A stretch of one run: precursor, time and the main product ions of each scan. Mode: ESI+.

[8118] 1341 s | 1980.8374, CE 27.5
ms2:
  147.1165: 4
  161.1325: 5
  229.1959: 2
  243.2115: 2
  305.2461: 3
  307.2612: 47
  308.2644: 3
  369.3527: 17
  370.3543: 7
  371.3591: 2
  673.5931: 6
  674.5946: 5
  675.6069: 100
  676.6104: 28
  716.6370: 7

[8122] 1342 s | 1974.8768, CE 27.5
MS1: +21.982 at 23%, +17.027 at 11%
ms2:
  147.1170: 9
  149.1330: 4
  161.1330: 10
  175.1489: 5
  179.1793: 3
  189.1644: 4
  203.1801: 4
  215.1814: 4
  217.1985: 3
  229.1947: 3
  233.2274: 5
  243.2124: 7
  247.2437: 3
  251.5588: 2
  257.2274: 4
  259.2423: 3
  286.9879: 3
  287.2761: 3
  369.3524: 100
  369.3974: 6
  370.3562: 16
  389.3332: 2
  582.9205: 3
  614.8528: 3
  729.8356: 3
  767.0005: 3
  838.2203: 3
  1374.3112: 4

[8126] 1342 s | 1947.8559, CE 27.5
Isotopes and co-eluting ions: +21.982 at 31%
ms2:
  135.1165: 6
  145.4366: 5
  147.1169: 11
  149.1323: 5
  158.9964: 5
  159.4530: 6
  161.1323: 11
  167.3862: 5
  170.6022: 6
  175.1482: 8
  194.7338: 5
  203.1800: 8
  243.2102: 8
  369.3519: 100
  370.3567: 22
  527.8098: 7
  551.1987: 8
  1589.6750: 11
  1863.7689: 13

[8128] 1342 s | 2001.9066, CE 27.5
ms2:
  147.1167: 15
  152.4527: 8
  161.1327: 10
  227.6254: 9
  232.2128: 10
  290.5023: 12
  297.6148: 10
  323.4576: 10
  327.2303: 16
  369.3525: 100
  370.3575: 17
  477.1395: 11
  540.7761: 11
  695.5807: 15
  696.5824: 18
  1076.1473: 13

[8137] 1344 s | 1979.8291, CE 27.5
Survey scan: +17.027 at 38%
ms2:
  147.1175: 13
  161.1326: 16
  171.8351: 8
  196.1306: 8
  221.3709: 9
  272.0682: 8
  274.5199: 8
  287.2756: 9
  296.8814: 9
  305.2453: 25
  307.2619: 22
  309.3969: 9
  329.4390: 9
  369.3528: 100
  370.3552: 67
  371.3592: 24
  671.5859: 14
  672.5809: 17
  673.5883: 65
  674.5975: 22
  675.6104: 42
  676.6098: 14
  836.5576: 12
  996.5759: 12
  1065.9082: 11
  1332.2052: 12
  1706.1228: 13

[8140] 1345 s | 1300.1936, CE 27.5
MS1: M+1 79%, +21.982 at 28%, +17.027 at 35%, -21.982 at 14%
ms2:
  91.9505: 100
  307.2607: 26
  369.3574: 22
  623.4579: 24
  675.6039: 29
  724.0002: 23
  883.8693: 23
  917.9821: 23
  973.6499: 27

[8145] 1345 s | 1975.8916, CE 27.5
ms2:
  147.1167: 11
  149.1326: 4
  161.1324: 12
  175.1478: 6
  179.1793: 3
  188.3970: 3
  189.1636: 5
  203.1802: 4
  203.4233: 3
  215.1804: 4
  219.2110: 4
  233.2267: 4
  240.9699: 3
  243.2103: 7
  257.2282: 5
  259.2439: 4
  277.2539: 3
  287.2739: 5
  290.9115: 3
  307.2637: 3
  369.3526: 100
  369.3985: 6
  370.3543: 22
  478.2505: 3
  671.5791: 4
  1315.4000: 4
  1427.0682: 5
  1834.6085: 4

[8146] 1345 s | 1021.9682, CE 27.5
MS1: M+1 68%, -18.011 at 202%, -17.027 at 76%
ms2:
  81.0702: 65
  91.9485: 98
  91.9544: 88
  95.0855: 72
  174.1320: 45
  369.3502: 100
  388.9034: 52
  437.9798: 49

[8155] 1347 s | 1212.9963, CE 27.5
ms2:
  91.9500: 100
  91.9551: 34
  92.9882: 31
  95.0858: 33
  161.1331: 32
  197.0817: 52
  233.0899: 29
  333.0574: 31
  369.3525: 69
  506.6819: 33
  633.6877: 34
  736.0236: 33
  878.9560: 37
  1187.2456: 34

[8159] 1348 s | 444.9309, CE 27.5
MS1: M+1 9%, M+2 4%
ms2:
  79.8302: 73
  91.9500: 100
  96.6061: 76
  98.4161: 78
  103.1694: 83
  104.6055: 78
  198.0625: 74
  406.3291: 81

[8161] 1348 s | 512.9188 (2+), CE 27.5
ms2:
  74.2281: 40
  77.3505: 32
  78.8780: 33
  91.9529: 100
  92.7956: 32
  95.6389: 31
  114.2428: 36
  146.2397: 37
  204.3370: 33
  216.4864: 35
  240.9689: 46
  395.9950: 36
  577.8797: 39
  673.2371: 44
  887.6513: 40

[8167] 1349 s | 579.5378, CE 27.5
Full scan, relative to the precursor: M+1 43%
ms2:
  57.0704: 100
  66.9983: 26
  67.0544: 27
  69.0701: 30
  71.0857: 91
  81.0702: 68
  83.0855: 45
  85.1014: 69
  87.0483: 27
  91.9536: 61
  95.0860: 92
  97.1014: 57
  109.1016: 37
  408.1052: 34
  436.1743: 35
  537.4739: 32
  579.5305: 98

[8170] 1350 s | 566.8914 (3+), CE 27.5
ms2:
  130.0556: 29
  142.0070: 27
  162.2780: 33
  169.9135: 33
  187.6356: 33
  226.9520: 100
  456.2071: 54
  1051.4941: 61
  1456.5018: 57
  1472.9355: 67

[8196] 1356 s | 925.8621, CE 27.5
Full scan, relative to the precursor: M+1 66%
ms2:
  91.9501: 40
  98.9625: 9
  193.0043: 10
  283.0692: 10
  345.2151: 10
  520.8513: 9
  542.2766: 11
  557.4572: 24
  685.0075: 11
  911.1586: 10
  925.8601: 100

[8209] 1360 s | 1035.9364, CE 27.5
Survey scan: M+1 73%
ms2:
  89.0210: 16
  91.9513: 100
  131.9969: 17
  177.1456: 16
  225.1947: 16
  271.9866: 20
  969.1495: 20
  1035.9304: 94

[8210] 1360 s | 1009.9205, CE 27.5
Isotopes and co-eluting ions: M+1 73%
ms2:
  91.9519: 62
  144.0342: 23
  168.0183: 17
  308.0338: 18
  672.9771: 21
  1009.9174: 100

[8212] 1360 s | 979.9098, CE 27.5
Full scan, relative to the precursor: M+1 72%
ms2:
  83.0525: 11
  91.9486: 35
  91.9549: 31
  123.9861: 11
  248.7666: 14
  277.0843: 14
  405.2977: 13
  424.0853: 14
  979.9180: 100

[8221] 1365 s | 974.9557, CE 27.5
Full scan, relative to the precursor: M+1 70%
ms2:
  71.0858: 91
  85.1017: 79
  91.9483: 95
  91.9548: 100
  95.9109: 27
  97.1010: 49
  135.1181: 31
  226.9518: 71
  362.9250: 37
  675.6668: 54

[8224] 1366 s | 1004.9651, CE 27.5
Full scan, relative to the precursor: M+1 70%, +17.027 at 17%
ms2:
  81.0702: 63
  83.0859: 36
  85.1019: 40
  91.9506: 100
  95.0858: 66
  97.1016: 43
  190.1515: 43
  319.6873: 47
  478.1117: 40
  495.4406: 73
  512.0584: 38
  649.7588: 45
  759.7257: 51
  787.7443: 60
  788.6839: 44
  840.3724: 45

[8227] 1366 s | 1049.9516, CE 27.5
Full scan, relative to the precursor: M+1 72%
ms2:
  91.9485: 12
  91.9547: 12
  107.9973: 5
  151.1945: 4
  208.0497: 6
  379.9422: 5
  738.1363: 5
  913.9816: 5
  1049.9479: 100

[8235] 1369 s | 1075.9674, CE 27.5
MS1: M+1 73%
ms2:
  90.8992: 23
  91.9513: 100
  120.1535: 21
  207.9048: 23
  756.6830: 24

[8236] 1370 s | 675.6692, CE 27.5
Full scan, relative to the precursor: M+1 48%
ms2:
  57.0340: 27
  57.0705: 89
  63.0609: 26
  63.9185: 31
  71.0861: 100
  85.1016: 56
  91.9516: 67

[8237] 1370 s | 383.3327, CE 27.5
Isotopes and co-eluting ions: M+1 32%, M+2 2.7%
ms2:
  81.0701: 8
  91.9517: 4
  107.9610: 2
  247.2445: 4
  383.3321: 100

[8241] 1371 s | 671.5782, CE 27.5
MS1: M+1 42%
ms2:
  50.0326: 44
  59.0904: 41
  91.9530: 84
  161.8122: 57
  303.2310: 100
  336.7790: 58
  474.1000: 56

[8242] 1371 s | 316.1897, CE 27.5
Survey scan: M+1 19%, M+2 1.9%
ms2:
  52.9382: 2
  91.9487: 5
  91.9535: 4
  107.0255: 3
  244.1432: 3
  260.1263: 5
  267.8452: 3
  313.1912: 3
  316.1892: 100

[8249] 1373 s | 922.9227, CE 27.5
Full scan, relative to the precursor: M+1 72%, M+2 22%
ms2:
  71.0857: 68
  85.1014: 67
  91.9517: 100
  116.8622: 38
  133.8829: 38
  194.7976: 41
  444.5384: 45
  446.3663: 39
  546.2184: 46
  547.9811: 43
  770.9385: 44

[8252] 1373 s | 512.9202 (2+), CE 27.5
ms2:
  82.8344: 52
  91.9507: 100
  122.1608: 47
  227.3834: 50

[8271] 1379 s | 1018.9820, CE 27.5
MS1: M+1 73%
ms2:
  91.9507: 100
  95.0858: 23
  385.9344: 22
  801.7675: 24
  813.6979: 22

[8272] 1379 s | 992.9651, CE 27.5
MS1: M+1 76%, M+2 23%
ms2:
  91.9488: 100
  91.9550: 45
  152.1592: 28
  231.0345: 27
  240.9670: 29
  386.1884: 26
  388.7773: 26

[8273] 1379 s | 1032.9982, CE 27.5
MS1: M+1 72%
ms2:
  83.0858: 67
  91.9484: 100
  91.9544: 89
  95.0855: 73
  109.1016: 96
  409.8471: 44
  411.1497: 44
  484.1387: 46
  495.4436: 60
  498.1987: 39
  501.1950: 45
  523.4689: 48
  759.7166: 95
  787.7572: 87
  814.5829: 47
  815.7767: 50
  830.6005: 43

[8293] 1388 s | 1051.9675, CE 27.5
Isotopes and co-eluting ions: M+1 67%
ms2:
  91.9541: 22
  308.1728: 14
  383.8242: 11
  1051.9585: 100

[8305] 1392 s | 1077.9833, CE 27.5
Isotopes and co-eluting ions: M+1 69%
ms2:
  91.9508: 70
  177.9689: 18
  184.0741: 23
  280.6923: 20
  355.9711: 19
  1034.7611: 25
  1077.9683: 100

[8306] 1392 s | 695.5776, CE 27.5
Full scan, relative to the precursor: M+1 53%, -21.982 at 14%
ms2:
  91.9489: 73
  91.9551: 46
  300.6729: 22
  327.2309: 100
  446.7435: 26
  558.8719: 24
  681.4542: 24
  695.5684: 62

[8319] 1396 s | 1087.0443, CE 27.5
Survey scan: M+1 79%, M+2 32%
ms2:
  91.9527: 71
  95.0856: 100
  97.1018: 50
  144.0663: 37
  197.8986: 33
  254.2864: 33
  547.2386: 39
  577.5181: 68
  779.8001: 44
  787.7475: 73
  813.7615: 96
  875.7480: 45
  1085.2841: 45

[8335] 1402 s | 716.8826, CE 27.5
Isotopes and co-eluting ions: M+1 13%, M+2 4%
ms2:
  91.9504: 100
  150.0599: 42
  172.9806: 44
  192.8194: 47
  226.9515: 76
  240.9685: 66
  257.1348: 47
  313.0504: 43
  340.9566: 43
  366.1290: 45
  569.4023: 56
  630.1063: 55
  657.5900: 58

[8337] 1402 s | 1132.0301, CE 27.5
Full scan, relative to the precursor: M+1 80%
ms2:
  80.9058: 12
  83.0870: 12
  91.9503: 53
  309.1610: 11
  600.2656: 10
  625.5150: 27
  849.7640: 24
  881.8566: 11
  1132.0326: 100

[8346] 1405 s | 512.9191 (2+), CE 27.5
ms2:
  88.3478: 42
  89.0599: 53
  91.9485: 41
  91.9536: 100
  92.7171: 49
  104.7254: 41
  214.2233: 51
  223.5594: 44
  285.4639: 45
  360.0876: 56
  600.1394: 53
  700.4591: 56
  948.4842: 50

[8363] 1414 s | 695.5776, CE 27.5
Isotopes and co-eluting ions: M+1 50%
ms2:
  91.9500: 59
  91.9551: 15
  155.9807: 18
  181.2164: 18
  194.0403: 19
  273.7583: 16
  327.2302: 100
  343.3666: 18
  466.8960: 20
  477.9334: 19
  492.7368: 18
  695.5703: 54

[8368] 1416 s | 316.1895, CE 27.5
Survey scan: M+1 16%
ms2:
  71.9258: 2
  232.1476: 3
  244.1428: 3
  256.2625: 4
  316.1891: 100

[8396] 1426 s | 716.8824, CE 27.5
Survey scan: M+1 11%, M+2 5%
ms2:
  91.9494: 100
  170.8357: 34
  226.9525: 80
  240.9673: 81
  249.9879: 32
  451.0172: 37

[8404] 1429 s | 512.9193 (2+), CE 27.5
ms2:
  83.2477: 37
  91.9525: 100
  98.4375: 41
  101.2443: 40
  215.4113: 43
  240.9683: 60
  260.1207: 44
  276.7917: 39
  515.6594: 47
  528.9648: 49
  553.7569: 47
  705.1536: 46
  705.9419: 45
  967.5182: 54

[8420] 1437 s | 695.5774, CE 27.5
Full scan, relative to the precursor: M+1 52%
ms2:
  91.9511: 47
  287.0763: 12
  315.7403: 13
  327.2301: 100
  695.5789: 70

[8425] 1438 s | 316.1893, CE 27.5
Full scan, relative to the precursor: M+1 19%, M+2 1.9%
ms2:
  90.0760: 3
  91.9512: 5
  135.0734: 3
  256.2627: 4
  260.1280: 6
  316.1892: 100

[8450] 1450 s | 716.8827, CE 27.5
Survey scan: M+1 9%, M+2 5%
ms2:
  91.9518: 55
  226.9534: 100
  240.9687: 57
  287.2003: 33
  438.2756: 33
  448.2506: 32

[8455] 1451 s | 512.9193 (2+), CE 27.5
ms2:
  91.9535: 100
  236.6552: 47
  246.4498: 49
  289.6540: 47
  448.9279: 47
  849.6580: 55

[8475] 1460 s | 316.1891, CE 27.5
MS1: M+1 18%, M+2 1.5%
ms2:
  76.1093: 2
  91.9527: 3
  98.1059: 3
  253.7187: 3
  256.2642: 5
  260.1272: 3
  299.2477: 3
  316.1893: 100

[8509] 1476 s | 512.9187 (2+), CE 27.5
ms2:
  71.8985: 34
  72.2661: 38
  91.9516: 100
  113.0398: 42
  115.6597: 42
  612.5846: 52
  642.8766: 47
  916.5933: 60

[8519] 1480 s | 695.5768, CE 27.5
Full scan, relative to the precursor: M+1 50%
ms2:
  91.9483: 48
  91.9543: 41
  136.1280: 21
  154.8193: 26
  204.9917: 22
  327.2309: 100
  610.5693: 26
  622.8289: 24
  695.5740: 67

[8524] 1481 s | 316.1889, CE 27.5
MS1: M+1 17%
ms2:
  91.9490: 3
  120.8590: 2
  149.8757: 2
  256.2639: 4
  260.1278: 3
  316.1893: 100

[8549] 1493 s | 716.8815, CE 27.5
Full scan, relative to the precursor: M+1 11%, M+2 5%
ms2:
  72.0765: 35
  90.9768: 39
  91.9500: 70
  226.9514: 69
  240.9684: 100
  300.9349: 40
  379.1289: 40
  406.3506: 43
  572.7104: 42
  594.2949: 44

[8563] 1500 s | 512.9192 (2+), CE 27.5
ms2:
  77.4214: 43
  91.9491: 64
  91.9538: 100
  112.5299: 52
  146.8780: 55
  240.9681: 72
  258.0482: 59
  425.8362: 61
  665.9952: 68
  741.3097: 63

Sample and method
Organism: Mus musculus
Acquired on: Thermo Q Exactive Orbitrap
Material: blood plasma
Medium: linoleic acid-enriched diet
Treatment: dimethyl fumarate
Sample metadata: chromatography: Reversed phase; Thermo Acclaim C30 (150 x 2.1mm,3um); sample source: Plasma; diet: LA
Data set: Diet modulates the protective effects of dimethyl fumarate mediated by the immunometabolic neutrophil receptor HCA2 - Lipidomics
